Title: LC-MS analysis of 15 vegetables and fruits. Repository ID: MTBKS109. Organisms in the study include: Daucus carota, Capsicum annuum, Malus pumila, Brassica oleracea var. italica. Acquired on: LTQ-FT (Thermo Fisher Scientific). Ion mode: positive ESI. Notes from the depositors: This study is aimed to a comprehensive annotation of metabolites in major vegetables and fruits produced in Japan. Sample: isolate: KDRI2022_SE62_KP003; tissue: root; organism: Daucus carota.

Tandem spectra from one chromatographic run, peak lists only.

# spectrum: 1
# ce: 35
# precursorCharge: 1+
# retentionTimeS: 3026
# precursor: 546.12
MZ | height
162.90 | 2
349.07 | 100
382.81 | 2
383.57 | 2
403.20 | 2
457.46 | 2
483.26 | 2
499.90 | 2
502.00 | 2
509.67 | 2
513.72 | 9
527.21 | 5
528.18 | 4
529.06 | 2
$$$$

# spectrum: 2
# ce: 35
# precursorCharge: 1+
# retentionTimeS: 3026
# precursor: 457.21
MZ | height
134.95 | 16
175.04 | 8
193.03 | 39
199.46 | 6
211.09 | 100
262.74 | 6
360.94 | 5
394.34 | 5
396.49 | 12
413.00 | 5
414.30 | 5
423.31 | 32
440.91 | 35
446.66 | 15
$$$$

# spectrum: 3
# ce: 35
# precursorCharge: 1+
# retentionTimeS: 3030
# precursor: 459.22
MZ | height
132.80 | 4
134.97 | 6
175.08 | 16
193.08 | 11
211.00 | 100
295.99 | 2
337.25 | 4
367.39 | 3
385.90 | 2
388.19 | 3
394.11 | 3
397.06 | 12
423.17 | 24
440.97 | 18
$$$$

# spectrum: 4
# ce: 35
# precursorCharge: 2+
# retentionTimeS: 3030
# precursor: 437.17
MZ | height
144.95 | 10
308.05 | 9
321.24 | 10
355.13 | 11
363.67 | 100
364.29 | 8
372.68 | 54
390.63 | 8
399.61 | 19
419.15 | 17
428.15 | 65
453.21 | 8
566.27 | 17
582.25 | 8
$$$$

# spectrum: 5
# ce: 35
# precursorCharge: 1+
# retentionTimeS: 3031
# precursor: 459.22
MZ | height
174.98 | 15
176.03 | 8
194.13 | 18
211.16 | 55
212.12 | 100
319.23 | 9
332.00 | 13
348.92 | 8
386.27 | 9
398.20 | 13
413.18 | 9
414.04 | 12
424.15 | 40
442.00 | 57
$$$$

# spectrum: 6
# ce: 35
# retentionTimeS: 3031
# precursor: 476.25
MZ | height
147.17 | 20
338.14 | 26
347.16 | 100
356.03 | 24
358.90 | 20
361.05 | 39
390.89 | 28
401.30 | 40
413.19 | 21
420.20 | 50
423.11 | 53
440.11 | 19
457.42 | 25
458.19 | 62
$$$$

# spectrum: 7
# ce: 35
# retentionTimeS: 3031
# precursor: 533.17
MZ | height
161.89 | 2
235.17 | 1
294.98 | 2
323.08 | 8
341.04 | 100
347.46 | 2
401.23 | 2
403.19 | 2
429.50 | 2
447.23 | 2
489.26 | 2
496.17 | 2
497.02 | 2
515.05 | 4
$$$$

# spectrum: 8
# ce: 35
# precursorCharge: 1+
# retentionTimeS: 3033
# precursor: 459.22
MZ | height
133.02 | 3
134.99 | 18
151.01 | 3
175.12 | 17
192.91 | 16
211.05 | 100
343.29 | 2
372.63 | 3
385.07 | 3
397.10 | 10
423.17 | 30
424.09 | 2
440.19 | 3
440.92 | 19
$$$$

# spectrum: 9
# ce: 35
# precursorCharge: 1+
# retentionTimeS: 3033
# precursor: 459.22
MZ | height
135.08 | 13
175.15 | 8
176.11 | 19
193.27 | 30
194.15 | 25
211.08 | 58
212.14 | 100
372.17 | 7
386.17 | 8
396.21 | 7
398.36 | 8
424.04 | 85
441.98 | 28
442.88 | 23
$$$$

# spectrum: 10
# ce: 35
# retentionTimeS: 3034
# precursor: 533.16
MZ | height
311.00 | 2
323.01 | 7
341.09 | 100
420.98 | 2
452.85 | 1
473.04 | 2
487.29 | 2
497.16 | 2
507.09 | 1
514.25 | 2
515.23 | 7
516.14 | 2
518.96 | 2
523.89 | 1
$$$$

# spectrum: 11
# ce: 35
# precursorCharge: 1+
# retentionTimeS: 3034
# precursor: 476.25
MZ | height
161.95 | 20
175.10 | 26
177.06 | 18
193.09 | 21
329.09 | 52
347.27 | 100
401.22 | 33
412.15 | 34
423.04 | 37
426.72 | 18
430.19 | 26
441.06 | 20
457.96 | 36
459.37 | 54
$$$$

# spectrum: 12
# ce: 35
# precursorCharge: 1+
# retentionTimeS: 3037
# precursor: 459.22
MZ | height
134.73 | 15
136.04 | 12
175.05 | 13
176.14 | 9
193.09 | 14
211.07 | 59
212.10 | 100
312.22 | 6
370.15 | 6
398.13 | 15
423.49 | 14
424.25 | 30
442.06 | 39
451.45 | 17
$$$$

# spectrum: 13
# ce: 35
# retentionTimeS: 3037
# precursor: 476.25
MZ | height
175.01 | 31
192.95 | 67
329.09 | 56
347.15 | 100
382.03 | 31
390.99 | 24
401.32 | 61
405.02 | 29
423.17 | 43
425.41 | 28
440.41 | 24
441.22 | 27
458.41 | 29
466.91 | 40
$$$$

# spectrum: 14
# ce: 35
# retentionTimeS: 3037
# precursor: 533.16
MZ | height
162.11 | 2
323.04 | 8
341.09 | 100
487.22 | 15
515.08 | 6
$$$$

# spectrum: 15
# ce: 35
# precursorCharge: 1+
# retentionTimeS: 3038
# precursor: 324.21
MZ | height
212.11 | 4
268.13 | 100
306.10 | 2
$$$$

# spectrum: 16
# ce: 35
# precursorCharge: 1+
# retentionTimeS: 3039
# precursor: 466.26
MZ | height
137.02 | 17
212.14 | 9
258.89 | 11
286.59 | 8
287.22 | 12
294.92 | 100
313.91 | 15
316.80 | 42
392.28 | 8
402.96 | 10
421.14 | 12
431.10 | 8
448.36 | 93
449.33 | 16
$$$$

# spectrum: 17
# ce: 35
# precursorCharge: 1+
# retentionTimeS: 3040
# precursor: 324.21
MZ | height
212.11 | 3
268.15 | 100
306.17 | 2
$$$$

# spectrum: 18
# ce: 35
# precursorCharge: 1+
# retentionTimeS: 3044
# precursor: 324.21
MZ | height
212.08 | 3
268.12 | 100
306.12 | 2
$$$$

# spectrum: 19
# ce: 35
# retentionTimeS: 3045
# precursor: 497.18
MZ | height
279.29 | 5
305.07 | 100
341.15 | 5
353.46 | 4
393.29 | 4
409.70 | 6
411.26 | 9
439.36 | 9
451.01 | 5
453.19 | 71
472.60 | 8
478.58 | 7
479.23 | 48
480.01 | 4
$$$$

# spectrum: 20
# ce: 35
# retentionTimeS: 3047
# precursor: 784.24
MZ | height
304.06 | 3
337.41 | 3
338.16 | 3
341.12 | 3
354.95 | 16
409.08 | 18
440.00 | 5
484.11 | 29
500.00 | 6
570.98 | 4
628.09 | 5
645.48 | 11
646.14 | 100
766.22 | 6
$$$$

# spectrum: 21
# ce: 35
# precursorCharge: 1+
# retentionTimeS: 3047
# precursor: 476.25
MZ | height
135.02 | 11
195.02 | 88
212.90 | 8
230.92 | 50
248.94 | 73
285.18 | 12
303.13 | 19
381.13 | 18
407.20 | 45
425.10 | 100
435.49 | 12
442.44 | 26
443.11 | 98
460.20 | 15
$$$$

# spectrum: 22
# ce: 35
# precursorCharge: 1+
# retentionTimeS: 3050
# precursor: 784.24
MZ | height
304.06 | 4
306.10 | 5
323.17 | 3
341.07 | 3
355.04 | 14
373.25 | 2
391.03 | 3
409.17 | 30
440.02 | 6
484.13 | 16
500.21 | 4
646.09 | 100
708.60 | 2
766.20 | 5
$$$$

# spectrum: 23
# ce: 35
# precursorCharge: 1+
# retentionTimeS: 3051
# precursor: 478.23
MZ | height
177.02 | 12
195.03 | 100
212.89 | 14
230.98 | 46
248.89 | 63
285.29 | 9
303.22 | 19
381.32 | 14
407.12 | 43
424.27 | 9
425.15 | 58
442.40 | 17
443.14 | 67
460.30 | 10
$$$$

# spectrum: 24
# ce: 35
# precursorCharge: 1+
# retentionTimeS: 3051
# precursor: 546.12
MZ | height
162.99 | 5
168.89 | 3
313.09 | 1
325.01 | 1
343.07 | 2
349.03 | 100
505.94 | 1
527.14 | 2
528.22 | 3
$$$$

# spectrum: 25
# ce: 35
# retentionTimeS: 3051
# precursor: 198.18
MZ | height
68.93 | 54
80.91 | 50
82.91 | 94
92.86 | 51
94.98 | 50
96.90 | 100
99.91 | 34
106.91 | 53
110.99 | 30
113.94 | 37
120.99 | 55
128.07 | 29
135.00 | 24
180.09 | 36
$$$$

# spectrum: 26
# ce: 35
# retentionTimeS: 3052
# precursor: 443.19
MZ | height
195.03 | 16
272.87 | 15
281.14 | 17
303.07 | 16
317.56 | 12
320.79 | 13
326.36 | 17
355.34 | 26
361.58 | 18
396.23 | 25
399.46 | 31
407.13 | 30
425.36 | 100
435.20 | 16
$$$$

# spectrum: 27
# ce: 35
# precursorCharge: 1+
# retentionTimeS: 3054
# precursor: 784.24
MZ | height
304.18 | 2
323.17 | 3
336.98 | 2
341.13 | 2
354.93 | 13
409.10 | 27
425.09 | 2
439.93 | 3
484.01 | 26
500.02 | 4
646.03 | 100
720.91 | 2
723.81 | 2
765.65 | 2
$$$$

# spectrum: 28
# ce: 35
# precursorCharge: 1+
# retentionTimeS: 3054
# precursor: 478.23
MZ | height
135.15 | 7
195.01 | 100
230.93 | 25
248.88 | 81
303.23 | 12
321.01 | 15
363.26 | 7
381.01 | 16
407.09 | 52
423.83 | 7
425.12 | 65
442.21 | 17
442.99 | 92
460.21 | 8
$$$$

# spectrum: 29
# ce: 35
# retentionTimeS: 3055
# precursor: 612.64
MZ | height
278.32 | 12
290.27 | 14
365.52 | 21
420.10 | 16
451.08 | 12
483.25 | 24
511.30 | 16
549.12 | 26
569.28 | 100
593.98 | 30
595.46 | 28
602.14 | 46
604.39 | 13
612.69 | 21
$$$$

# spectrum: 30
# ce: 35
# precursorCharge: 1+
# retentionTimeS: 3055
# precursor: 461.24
MZ | height
140.90 | 11
177.18 | 12
194.94 | 25
212.92 | 12
274.75 | 11
291.22 | 12
299.23 | 18
323.08 | 26
339.42 | 15
386.38 | 19
409.01 | 23
443.24 | 100
445.39 | 26
452.21 | 16
$$$$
